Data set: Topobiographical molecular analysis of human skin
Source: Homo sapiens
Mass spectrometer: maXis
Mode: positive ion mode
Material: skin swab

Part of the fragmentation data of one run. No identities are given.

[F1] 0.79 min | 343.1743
105.0330=0.204
145.0666=0.050
163.0751=1.000
164.0785=0.148
184.0969=0.041
186.0065=0.039
186.9487=0.041
213.1596=0.039
247.0597=0.050
283.2663=0.041
295.9717=0.045
314.2029=0.047
317.6913=0.047
341.1904=0.043

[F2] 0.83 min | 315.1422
105.0325=0.258
149.0593=1.000
150.0635=0.126
151.0471=0.047
178.9987=0.045
204.0167=0.049
223.0668=0.047
258.1291=0.041
268.1565=0.047
276.1435=0.051
281.1787=0.041
298.1308=0.049
301.0838=0.059
308.1667=0.047

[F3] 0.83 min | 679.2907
238.9301=0.058
270.0614=0.072
273.0299=0.055
336.1797=0.064
337.1029=0.575
338.1008=0.086
339.1124=0.080
365.1354=1.000
366.1384=0.395
367.1312=0.066
447.1086=0.066
513.2219=0.055
520.1777=0.061
642.1292=0.061

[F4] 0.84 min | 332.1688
105.0335=0.212
106.0411=0.029
141.1161=0.035
149.0597=1.000
150.0634=0.147
159.1111=0.029
196.0223=0.031
211.1151=0.036
215.1343=0.029
219.0552=0.030
224.1402=0.029
313.6676=0.034
314.1678=0.045
322.6795=0.035

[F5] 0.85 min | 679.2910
163.0812=0.051
212.1158=0.056
215.0187=0.051
267.1026=0.051
331.0698=0.056
333.1606=0.051
337.0078=0.059
337.1049=0.529
338.1067=0.201
365.1351=1.000
366.1386=0.211
381.6657=0.053
454.9078=0.067
493.5183=0.051

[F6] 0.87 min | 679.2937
218.1115=0.062
337.1021=0.450
338.1099=0.090
339.1103=0.083
342.0969=0.057
365.1369=1.000
366.1370=0.185
367.1426=0.088
371.0274=0.068
414.8916=0.057
516.2216=0.055
574.1030=0.055
653.7801=0.055
679.2867=0.055

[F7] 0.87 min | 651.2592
210.9908=0.052
234.9909=0.057
337.1038=1.000
338.1057=0.231
339.1106=0.109
366.1222=0.050
397.1715=0.050
435.1027=0.052
442.9350=0.048
492.7058=0.048
496.1544=0.048
497.1026=0.075
541.2010=0.048
603.8059=0.057

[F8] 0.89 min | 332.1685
105.0329=0.259
106.0395=0.035
116.0663=0.033
123.1149=0.037
149.0596=1.000
149.1032=0.031
150.0639=0.162
151.0666=0.030
186.0471=0.038
188.0949=0.031
202.9955=0.033
243.2367=0.039
314.1747=0.043
322.1866=0.031

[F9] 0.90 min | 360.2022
100.8636=0.048
105.0331=0.467
140.1187=0.064
159.1160=0.046
163.0755=1.000
164.0810=0.312
165.0826=0.087
199.1818=0.052
260.1070=0.044
279.8864=0.057
298.2234=0.046
335.2178=0.044
343.1125=0.068
358.1996=0.105

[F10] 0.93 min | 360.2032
105.0329=0.320
105.1292=0.044
106.0365=0.042
157.1158=0.046
162.8852=0.046
163.0426=0.039
163.0758=1.000
164.0797=0.189
190.1019=0.039
198.0737=0.055
256.0662=0.040
341.1927=0.042
343.7058=0.044
358.1941=0.072

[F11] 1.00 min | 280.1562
116.0706=0.800
120.0827=0.219
136.0737=1.000
147.0490=0.257
149.0158=0.371
163.0731=0.238
213.1102=0.219
219.2111=0.238
228.0747=0.219
232.0769=0.229
243.1220=0.219
247.2441=0.257
261.1245=0.238
262.1049=0.267

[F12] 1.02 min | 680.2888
209.0860=0.041
219.1346=0.037
295.0967=0.033
336.8690=0.037
337.1044=0.523
338.1034=0.175
339.1219=0.054
340.1156=0.035
341.1156=0.040
365.1342=1.000
366.1376=0.247
367.1429=0.077
507.5438=0.035
587.0672=0.038

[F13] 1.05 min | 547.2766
118.0643=0.183
144.0785=0.190
145.0761=0.089
146.0588=0.340
147.0618=0.085
170.0588=0.059
188.0713=1.000
189.1025=0.063
205.0974=0.423
206.1002=0.146
337.1016=0.282
338.1108=0.068
347.1553=0.068
365.1365=0.077

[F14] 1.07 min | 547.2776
117.0581=0.066
118.0676=0.090
132.0802=0.114
144.0804=0.305
146.0598=0.408
147.0652=0.088
159.0877=0.138
188.0710=1.000
189.0706=0.138
205.0967=0.908
206.0997=0.204
329.1854=0.072
337.1057=0.202
338.1046=0.105

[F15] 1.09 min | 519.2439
118.0658=0.099
120.0783=0.046
132.0778=0.115
142.0655=0.065
143.0730=0.071
144.0791=0.071
146.0597=0.292
159.0966=0.055
170.0605=0.129
188.0689=0.744
189.0768=0.141
205.0966=1.000
206.0987=0.062
337.1046=0.111

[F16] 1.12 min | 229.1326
105.0338=0.143
105.8931=0.086
116.0697=0.312
118.0867=0.369
149.0586=0.329
149.9713=0.080
150.0614=0.069
179.0012=0.077
183.1113=1.000
186.9552=0.163
187.0329=0.074
193.1295=0.077
209.0786=0.071
211.1049=0.111

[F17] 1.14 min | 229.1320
105.0334=0.112
115.0850=0.112
116.0699=0.273
118.0853=0.421
119.0912=0.085
120.0914=0.079
129.0647=0.074
149.0594=0.350
150.0612=0.098
155.1187=0.112
163.9358=0.079
183.1124=1.000
184.1175=0.087
197.0103=0.117

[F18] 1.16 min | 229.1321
80.0454=0.069
105.0329=0.181
109.0613=0.058
116.0696=0.237
118.0853=0.470
144.0267=0.058
149.0632=0.103
155.1174=0.095
181.9477=0.091
183.1123=1.000
184.1163=0.224
186.9587=0.095
211.1066=0.084
227.0677=0.060

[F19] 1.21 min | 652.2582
112.0888=0.060
144.0768=0.063
147.0636=0.060
188.0739=0.131
206.1009=0.063
302.0367=0.066
336.2052=0.060
337.1041=1.000
338.1077=0.282
339.1083=0.060
479.0492=0.060
482.1441=0.060
589.6910=0.066
607.2798=0.058

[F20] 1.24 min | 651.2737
149.0572=0.111
205.0991=0.071
269.9764=0.074
275.0377=0.066
311.1197=0.071
313.0551=0.068
337.1046=1.000
338.1080=0.185
339.1137=0.071
382.0232=0.066
477.0712=0.077
507.2797=0.077
588.5377=0.077
608.9176=0.071

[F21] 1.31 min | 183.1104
97.9693=1.000
113.9624=0.357
123.0488=0.512
125.0586=0.440
125.0952=0.274
131.0170=0.274
141.9589=0.631
142.9659=0.333
159.9699=0.452
162.0995=0.298
165.0647=0.286
165.0887=0.464
167.0248=0.298
181.0844=0.428

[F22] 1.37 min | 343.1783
105.0325=0.566
106.0375=0.059
107.0400=0.062
121.0783=0.064
138.0224=0.054
155.0789=0.062
162.8929=0.062
163.0762=1.000
183.0994=0.483
237.0222=0.059
255.0174=0.062
292.1972=0.059
327.1812=0.064
341.2653=0.059

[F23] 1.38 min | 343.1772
105.0331=0.754
106.0343=0.069
136.0765=0.066
143.1095=0.066
163.0754=1.000
164.0804=0.082
165.0864=0.079
183.0997=0.410
201.1358=0.095
204.9863=0.073
211.1497=0.073
276.1534=0.079
297.9557=0.066
341.1818=0.073

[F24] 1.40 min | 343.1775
105.0342=0.385
106.0360=0.046
139.1225=0.033
144.1236=0.039
163.0761=1.000
164.0773=0.155
182.0781=0.033
183.1009=0.219
184.0956=0.046
223.0995=0.066
273.0923=0.032
283.1559=0.030
298.0209=0.036
335.0926=0.033

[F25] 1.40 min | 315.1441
94.0687=0.056
105.0336=0.258
111.0639=0.056
123.0620=0.061
149.0596=1.000
150.0602=0.343
221.0993=0.069
231.1087=0.056
235.1525=0.056
250.0912=0.061
253.9865=0.072
262.9689=0.059
267.0463=0.059
282.1263=0.069

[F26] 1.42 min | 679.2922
105.0334=0.051
171.0862=0.072
192.0892=0.064
234.9878=0.059
246.2167=0.053
247.1067=0.056
311.7723=0.083
337.1050=0.669
337.1647=0.072
338.1075=0.157
365.1357=1.000
366.1372=0.323
563.6508=0.059
670.2944=0.053

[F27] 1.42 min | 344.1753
79.1124=0.042
105.0330=0.279
106.0363=0.062
163.0756=1.000
164.0791=0.132
183.1003=0.230
184.1040=0.042
218.9963=0.042
220.0509=0.057
229.1223=0.042
286.0642=0.044
305.1548=0.042
320.1378=0.048
330.1731=0.050

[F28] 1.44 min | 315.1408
102.9975=0.059
105.0338=0.292
106.0380=0.158
107.0482=0.052
110.0722=0.057
116.8667=0.048
129.0941=0.048
149.0591=1.000
150.0615=0.235
177.0990=0.054
182.9144=0.050
231.0451=0.048
266.1869=0.050
313.1958=0.102

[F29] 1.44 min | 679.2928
178.9987=0.050
186.0227=0.046
229.1140=0.046
261.0763=0.048
282.0027=0.056
313.1957=0.054
337.1038=0.422
338.1073=0.069
365.1341=1.000
366.1389=0.182
367.1472=0.054
375.9459=0.056
537.1564=0.044
660.5388=0.046

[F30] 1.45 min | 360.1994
105.0335=0.486
106.0357=0.089
123.0444=0.068
133.0664=0.073
162.8700=0.066
163.0755=1.000
164.0786=0.210
165.0787=0.068
221.1190=0.063
228.1047=0.063
301.7050=0.066
320.1627=0.068
343.1545=0.228
344.1651=0.094

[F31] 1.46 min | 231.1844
106.0354=0.072
116.0694=0.360
118.0863=0.452
119.0919=0.112
132.0987=0.098
138.0925=0.086
151.0666=0.072
169.1774=0.072
183.1127=1.000
184.1148=0.135
217.1064=0.130
223.0965=0.109
229.1184=0.236
229.1546=0.239

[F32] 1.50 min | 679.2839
105.0314=0.059
215.0799=0.059
246.0982=0.056
337.1039=0.479
338.1071=0.148
365.1351=1.000
366.1398=0.178
387.0843=0.054
406.0695=0.059
433.0522=0.059
475.1493=0.056
481.1318=0.066
512.6095=0.056
615.4460=0.059

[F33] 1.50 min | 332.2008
96.9955=0.057
98.1011=0.057
105.0333=0.264
106.0383=0.099
149.0600=1.000
150.0628=0.151
155.0863=0.052
156.0759=0.079
185.1966=0.054
187.1069=0.084
190.1020=0.057
203.1401=0.069
307.1727=0.054
330.1588=0.057

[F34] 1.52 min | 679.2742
145.0451=0.059
328.8449=0.075
337.1058=0.550
338.1003=0.085
339.1392=0.069
364.3287=0.064
365.0730=0.059
365.1342=1.000
366.1389=0.332
367.1273=0.064
422.2097=0.064
423.9888=0.064
521.2802=0.072
634.7538=0.062

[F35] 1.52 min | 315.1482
105.0335=0.533
106.0351=0.142
110.0687=0.055
127.0577=0.058
129.1054=0.055
135.1457=0.063
149.0596=1.000
150.0636=0.199
157.1010=0.060
181.0851=0.063
217.0850=0.068
255.0968=0.060
280.1627=0.058
313.1982=0.134

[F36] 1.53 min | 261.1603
103.0641=0.085
110.0707=0.076
130.0500=0.215
132.1013=1.000
133.1028=0.184
150.0601=0.076
198.1118=0.305
199.1182=0.119
215.0332=0.133
223.0579=0.099
243.1351=0.127
244.1189=0.444
245.0883=0.147
245.1206=0.090

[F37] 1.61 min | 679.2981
110.0707=0.094
197.0202=0.074
204.0990=0.091
317.1245=0.088
337.1024=0.768
338.1108=0.286
341.0789=0.081
365.1346=1.000
366.1372=0.125
367.1346=0.108
368.0956=0.074
532.5811=0.091
544.6712=0.104
645.8983=0.074

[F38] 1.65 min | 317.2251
96.0773=0.072
105.0326=0.329
121.0980=0.085
129.1054=0.111
136.0752=0.085
149.0603=1.000
150.0618=0.114
151.0911=0.078
165.0431=0.081
186.1248=0.081
238.1439=0.091
276.1270=0.078
279.1585=0.088
315.1342=0.111

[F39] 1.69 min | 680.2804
213.0550=0.062
250.0376=0.062
252.0886=0.059
262.1151=0.059
280.0128=0.059
321.0064=0.064
337.1037=0.563
338.1059=0.153
339.1131=0.091
365.1353=1.000
366.1382=0.304
452.0875=0.062
462.1328=0.062
542.7562=0.062

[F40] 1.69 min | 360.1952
105.0335=0.415
106.0394=0.122
120.0630=0.057
127.0599=0.055
160.9976=0.065
163.0755=1.000
164.0805=0.312
211.0283=0.057
227.1747=0.057
239.1636=0.057
252.0886=0.055
262.0410=0.062
343.1521=0.305
357.1608=0.078

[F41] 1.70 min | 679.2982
234.1048=0.084
275.0278=0.072
305.0645=0.078
317.0998=0.072
337.1039=0.548
338.1069=0.093
339.1363=0.075
365.1354=1.000
366.1385=0.271
367.1456=0.100
410.1706=0.072
620.9780=0.087
643.9594=0.097
679.2972=0.081

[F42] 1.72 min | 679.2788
105.0350=0.052
110.0694=0.079
234.0956=0.058
337.1042=0.384
338.1078=0.196
365.1342=1.000
366.1393=0.227
387.1273=0.054
447.1464=0.058
496.8279=0.061
515.2463=0.061
572.2703=0.056
611.5257=0.054
665.3000=0.070

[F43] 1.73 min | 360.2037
105.0335=0.366
106.0364=0.124
119.0782=0.066
129.1031=0.073
162.0793=0.063
163.0758=1.000
164.0775=0.204
227.1737=0.102
246.0919=0.058
246.1730=0.068
255.0873=0.063
343.1527=0.175
348.6855=0.068
352.1172=0.061

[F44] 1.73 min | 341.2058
100.0903=0.091
105.0330=1.000
110.0751=0.098
143.1190=0.079
156.0760=0.287
163.0350=0.087
163.0749=0.891
164.0772=0.151
183.1117=0.113
191.0132=0.087
211.0688=0.113
234.0896=0.106
279.0389=0.094
283.7686=0.106

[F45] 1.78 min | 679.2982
164.0801=0.031
171.1121=0.031
185.0883=0.033
337.1040=0.485
338.1060=0.104
339.1106=0.074
361.1021=0.034
365.1346=1.000
366.1392=0.237
367.1364=0.047
454.2122=0.039
574.7318=0.036
575.5949=0.034
621.6567=0.039

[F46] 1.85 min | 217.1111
106.0384=0.095
120.0791=0.435
130.0687=0.170
132.0386=0.088
133.1054=0.088
139.0756=0.152
142.0719=0.088
144.0806=1.000
145.0865=0.254
147.1142=0.156
175.1182=0.138
188.0700=0.095
199.0769=0.113
215.0857=0.152

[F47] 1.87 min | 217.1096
103.0536=0.237
105.0355=0.160
120.0820=0.245
121.0873=0.097
127.0563=0.117
143.0701=0.132
144.0805=1.000
145.0858=0.307
158.0369=0.105
173.0811=0.097
174.1085=0.101
178.9980=0.093
192.0451=0.097
199.1274=0.160

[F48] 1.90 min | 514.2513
110.0696=0.331
148.0603=0.309
155.1136=0.193
183.1138=0.502
235.0936=1.000
236.0948=0.219
239.1095=0.186
298.1385=0.197
326.1484=0.282
409.1700=0.197
440.6962=0.216
496.2053=0.182
505.2152=0.740
505.7101=0.498

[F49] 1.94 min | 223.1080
120.0855=0.622
126.0556=0.594
135.1156=0.594
141.0995=0.703
149.9932=0.622
153.0034=0.649
161.1037=0.622
163.0858=0.676
163.9630=0.622
167.1096=0.811
169.0947=0.676
177.0620=0.649
193.0936=0.649
221.0461=1.000

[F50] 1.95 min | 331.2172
92.0586=0.089
105.0337=0.259
136.0417=0.099
137.0599=0.201
149.0598=1.000
150.0605=0.136
161.1012=0.092
180.0457=0.106
221.0136=0.089
253.0209=0.102
278.1539=0.136
280.0262=0.099
323.1154=0.092
324.7974=0.106

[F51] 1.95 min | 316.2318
105.0330=0.328
111.0764=0.066
136.0827=0.066
149.0600=1.000
149.9859=0.069
150.0654=0.181
171.0992=0.066
175.0727=0.078
200.1866=0.132
201.1301=0.098
203.1395=0.106
216.1247=0.098
246.1449=0.066
311.1688=0.075

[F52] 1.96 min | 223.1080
105.0742=0.479
109.0634=0.479
112.0888=0.604
115.0526=0.479
123.0444=0.687
125.0397=0.541
137.0990=1.000
141.0878=0.479
141.9608=0.791
144.0530=0.500
161.0431=0.479
205.0819=0.687
207.0669=0.520
218.8992=0.500

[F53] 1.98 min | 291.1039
95.0471=0.076
115.0541=0.064
119.0474=0.073
121.0280=0.073
123.0442=0.237
130.0504=0.068
139.0388=1.000
140.0401=0.102
147.0442=0.215
165.0526=0.185
169.0494=0.066
176.0566=0.139
207.0645=0.135
273.0843=0.104

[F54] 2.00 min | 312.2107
95.0858=0.085
105.0332=0.253
110.0712=0.119
149.0596=1.000
154.0653=0.109
159.0935=0.096
161.0380=0.096
172.0837=0.116
221.1640=0.208
248.1784=0.102
265.1628=0.092
266.1878=0.249
294.1830=0.188
302.1680=0.099

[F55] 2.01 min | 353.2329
120.0818=1.000
214.1244=0.544
225.1698=0.603
272.1631=0.471
300.1803=0.676
308.1972=0.485
309.2040=0.515
313.0679=0.662
317.8117=0.441
320.9529=0.456
332.1087=0.500
345.6955=0.441
351.1913=0.515
351.2088=0.574

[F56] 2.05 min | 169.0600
99.0050=0.073
109.0282=0.199
111.0088=0.266
123.0856=0.070
125.0597=0.083
126.0303=0.236
127.0374=0.089
138.0433=0.080
139.0735=0.073
141.0548=1.000
144.1006=0.076
151.0419=0.122
152.9492=0.080
152.9689=0.101

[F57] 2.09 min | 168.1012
96.9973=0.052
109.0654=0.043
111.0093=0.084
112.0458=0.088
117.0906=0.172
121.0695=0.073
123.0454=0.052
124.1163=0.047
126.0295=0.047
131.1074=0.168
132.1062=0.048
141.0537=0.065
149.1169=1.000
152.0333=0.045

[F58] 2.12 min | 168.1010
110.9485=0.048
113.9998=0.050
117.0903=0.145
121.0520=0.054
123.0435=0.050
124.0853=0.060
131.1075=0.212
132.1070=0.071
145.0234=0.048
149.1167=1.000
150.1214=0.095
151.1188=0.058
166.0752=0.048
166.1444=0.076

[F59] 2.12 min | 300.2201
94.0438=0.129
120.0804=0.113
122.0361=0.170
133.0855=0.525
134.0890=0.118
137.0592=0.964
153.0691=0.132
177.1107=0.256
181.0653=0.135
195.1214=0.206
239.1490=0.157
273.1104=0.107
283.1751=1.000
284.1723=0.212

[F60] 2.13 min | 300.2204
122.0349=0.176
133.0865=0.310
137.0602=1.000
155.0699=0.141
169.0609=0.129
177.1126=0.179
178.1235=0.138
181.0672=0.110
197.1303=0.132
226.1298=0.129
257.2442=0.125
258.2489=0.122
273.1138=0.151
283.1751=0.574

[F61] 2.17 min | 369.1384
103.0499=0.453
105.0334=0.755
129.0172=0.471
137.9476=0.471
145.0881=0.490
171.0938=1.000
185.0843=0.471
209.0917=0.510
267.9382=0.510
296.0914=0.471
308.1804=0.585
324.2004=0.755
366.1447=0.660
367.1385=0.755

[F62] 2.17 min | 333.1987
105.0333=0.128
109.0612=0.075
111.0931=0.080
129.1034=0.182
132.1048=0.075
149.0599=1.000
150.0639=0.160
167.0681=0.184
173.1283=0.112
201.1238=0.292
202.1261=0.099
215.1385=0.104
315.1244=0.208
331.2307=0.136

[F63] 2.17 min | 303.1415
77.1004=0.091
105.0314=0.084
122.0357=0.273
123.0423=0.108
137.0595=1.000
138.0601=0.125
151.0372=0.081
159.0894=0.094
171.0367=0.077
228.1317=0.091
241.0800=0.081
253.0904=0.094
273.1156=0.118
286.0540=0.091

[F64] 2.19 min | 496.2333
125.0584=0.154
139.0427=0.091
140.0410=0.078
153.0549=0.236
154.0623=0.179
170.0571=0.112
185.0803=1.000
186.0834=0.097
197.0834=0.082
227.0968=0.082
281.1010=0.158
346.1418=0.067
347.1344=0.244
456.7711=0.076

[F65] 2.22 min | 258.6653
95.0916=0.325
103.0515=0.313
120.0811=1.000
145.1168=0.313
185.1028=0.542
216.9764=0.337
219.0697=0.325
229.1358=0.325
243.1331=0.398
245.1195=0.313
246.0917=0.325
249.0733=0.374
254.1577=0.422
255.1697=0.494

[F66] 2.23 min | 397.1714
99.0506=0.194
109.0649=0.358
110.0679=0.224
139.0521=0.224
163.0733=0.261
167.0698=0.291
209.0776=1.000
210.0853=0.303
261.1609=0.230
300.0951=0.267
334.1779=0.279
352.1899=0.382
353.1859=0.188
395.1332=0.200

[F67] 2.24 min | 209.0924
109.0622=0.159
129.1023=0.238
133.1007=0.159
147.1117=0.159
149.0231=0.179
149.0585=0.258
151.0412=0.232
161.0934=0.172
162.0589=0.166
172.1149=0.179
178.0632=0.516
179.0624=0.232
181.0872=0.285
194.0569=1.000

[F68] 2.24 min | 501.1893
98.9754=0.140
125.0574=0.174
136.0750=0.143
153.0549=0.253
185.0818=0.332
209.0837=0.174
215.1368=0.155
227.1029=0.162
283.0419=0.151
283.1490=0.211
340.0940=0.253
453.1364=0.151
498.1502=1.000
499.1591=0.468

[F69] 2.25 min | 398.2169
110.0726=0.485
111.0533=0.258
167.0703=1.000
209.0775=0.614
210.0818=0.364
249.9621=0.242
307.1620=0.212
334.1786=0.296
335.1557=0.242
345.1322=0.235
352.1885=0.743
353.1830=0.280
363.1410=0.280
380.1937=0.326

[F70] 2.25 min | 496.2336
125.0593=0.091
133.0502=0.113
153.0546=0.201
154.0624=0.081
185.0812=1.000
186.0820=0.069
194.0581=0.101
197.0787=0.070
209.0810=0.234
227.0903=0.251
281.1019=0.326
299.1123=0.081
317.1249=0.198
347.1311=0.095

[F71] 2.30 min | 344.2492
105.0332=0.209
112.0908=0.067
133.0865=0.597
143.1071=0.085
163.0753=0.485
164.0794=0.207
177.1114=0.219
185.0759=0.072
221.1360=0.154
264.1703=0.090
283.1738=0.112
327.2011=1.000
328.2032=0.189
342.1685=0.079

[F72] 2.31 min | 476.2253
110.0688=0.465
120.0854=0.690
129.1016=0.479
226.1599=0.423
314.1888=0.423
358.0707=0.423
366.2172=0.465
384.2726=0.521
437.8276=0.450
443.5338=1.000
443.8712=0.916
474.2701=0.535
474.4991=0.592
474.7200=0.619

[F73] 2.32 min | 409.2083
116.0684=0.796
120.0812=1.000
139.0732=0.531
149.0849=0.510
177.0937=0.510
184.0726=0.510
196.1169=0.510
221.0342=0.490
260.0621=0.469
315.0988=0.531
333.1532=0.490
345.2225=0.490
388.6899=0.510
406.1815=0.510

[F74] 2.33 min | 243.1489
113.0697=0.126
132.1023=1.000
132.9999=0.087
133.1041=0.148
141.0891=0.133
144.0981=0.139
149.0973=0.120
151.0771=0.111
153.0892=0.145
197.1279=0.868
198.1317=0.135
207.1366=0.102
211.1301=0.102
241.1396=0.458

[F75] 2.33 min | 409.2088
84.0853=0.613
149.0571=1.000
159.0884=0.568
187.0628=0.568
261.1717=0.682
262.1376=0.977
263.1412=0.613
299.0583=0.636
307.0227=0.613
329.1549=0.613
371.2125=0.750
391.4622=0.591
403.2055=0.591
407.1868=0.931

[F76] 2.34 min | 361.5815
105.0344=0.439
110.0707=0.102
146.0597=0.099
163.0753=1.000
164.0811=0.188
201.1264=0.173
229.1186=0.466
243.1340=0.096
261.1389=0.143
296.2009=0.096
342.1985=0.209
343.1548=0.206
343.2107=0.090
359.1770=0.143

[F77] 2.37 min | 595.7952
209.0859=0.227
251.1251=0.252
252.1241=0.245
279.1180=0.350
281.1392=0.325
283.1511=0.399
337.1015=1.000
338.1082=0.319
351.1445=0.374
365.1329=0.583
445.7260=0.227
482.4494=0.196
509.5074=0.190
593.2888=0.325

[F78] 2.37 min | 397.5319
137.1051=0.178
163.0527=0.166
166.0855=0.318
173.0919=0.293
175.0752=0.172
175.1189=0.229
197.1082=0.166
209.0755=1.000
241.0166=0.172
268.1074=0.185
358.8423=0.191
371.8165=0.172
386.2472=0.198
393.4039=0.204

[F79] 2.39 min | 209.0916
95.0856=0.401
105.0354=0.286
109.0692=0.180
119.0860=0.235
123.0811=1.000
124.0830=0.272
137.0942=0.203
149.0597=0.327
149.0969=0.433
161.1323=0.378
162.1374=0.184
165.1243=0.175
189.1266=0.327
207.1389=0.489

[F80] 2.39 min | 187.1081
95.0857=0.125
111.0281=0.077
118.0821=0.061
118.9436=0.061
121.1001=0.089
123.0803=1.000
127.0748=0.059
139.1154=0.061
141.0922=0.135
142.0908=0.105
143.0880=0.061
151.0775=0.089
175.0278=0.059
185.1116=0.059

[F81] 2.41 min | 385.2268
123.0791=0.139
133.0865=0.143
136.0745=0.181
147.1139=0.066
163.1137=0.068
197.1033=0.117
207.1370=0.657
225.1475=0.223
239.1043=0.103
251.1071=0.069
327.2090=0.081
333.6897=0.133
347.6887=0.068
371.2267=1.000

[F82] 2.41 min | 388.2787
95.0854=0.063
133.0856=0.307
136.0759=0.040
149.0946=0.079
177.1125=0.141
207.1375=0.167
221.1379=0.098
239.1555=0.040
283.1764=0.065
328.2043=0.040
333.6870=0.043
371.2267=1.000
372.2322=0.139
373.2349=0.053

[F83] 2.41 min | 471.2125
149.0595=0.429
187.1444=0.429
209.0852=0.952
234.0913=0.540
238.0732=0.429
333.6759=0.492
367.7408=0.460
385.2022=0.460
420.2628=0.460
420.7439=0.429
441.2499=0.445
458.8047=0.445
467.2160=0.429
469.1697=1.000

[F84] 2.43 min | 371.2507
107.0214=0.106
120.0819=0.260
133.0843=1.000
137.0849=0.096
175.0883=0.096
177.1132=0.356
221.0531=0.130
221.1382=0.116
248.0168=0.096
261.1159=0.096
327.1976=0.219
338.6520=0.103
369.1263=0.123
369.1642=0.226

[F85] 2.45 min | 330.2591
105.0350=0.563
149.0600=1.000
171.1494=0.866
172.1523=0.161
173.1254=0.138
185.0800=0.102
185.1668=0.134
199.1422=0.590
200.1457=0.177
213.1630=0.150
215.1147=0.102
231.1679=0.504
253.1408=0.110
262.1213=0.126

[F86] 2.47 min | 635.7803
175.1228=0.450
254.0785=0.400
266.1462=0.470
268.0879=0.430
337.1076=0.530
365.1355=0.360
366.1398=0.600
435.2745=1.000
436.2716=0.390
494.2413=0.450
494.7484=0.440
529.7578=0.510
563.3685=0.450
587.2909=0.390

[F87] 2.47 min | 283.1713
110.0591=0.112
115.0893=0.124
126.0510=0.101
144.0650=0.104
172.0605=1.000
197.0653=0.089
224.0775=0.101
229.1219=0.089
240.1570=0.216
247.1290=0.124
251.0825=0.133
265.1440=0.285
268.0745=0.127
281.1375=0.424

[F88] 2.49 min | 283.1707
99.0882=0.234
115.0881=0.343
125.0929=0.175
139.0488=0.263
151.0176=0.168
155.0614=0.212
159.1385=0.175
171.0749=0.416
172.0606=0.321
193.0713=0.190
251.0825=0.197
251.2022=0.175
265.1449=0.628
281.1366=1.000

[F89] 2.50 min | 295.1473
91.0520=0.506
95.0528=0.367
139.0496=0.481
157.0898=0.392
158.0518=0.329
160.0630=0.354
166.0881=0.342
167.1427=0.494
210.0877=0.329
257.2463=0.443
259.1682=0.544
266.1803=0.329
277.1187=1.000
293.1402=0.772

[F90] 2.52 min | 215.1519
95.0858=0.071
109.1000=0.108
137.0952=0.168
144.0600=0.077
144.9731=0.071
154.1227=1.000
155.1265=0.197
168.0980=0.071
172.1331=0.935
173.1323=0.100
176.0421=0.088
183.0407=0.080
185.0666=0.074
197.1311=0.111

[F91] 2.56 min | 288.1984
128.0704=0.440
130.1286=0.069
144.1007=0.123
146.0812=0.069
166.0830=0.069
174.0760=1.000
175.0848=0.144
188.1031=0.072
191.1066=0.078
197.0592=0.090
206.1608=0.072
242.1784=0.545
243.1748=0.093
244.1865=0.111
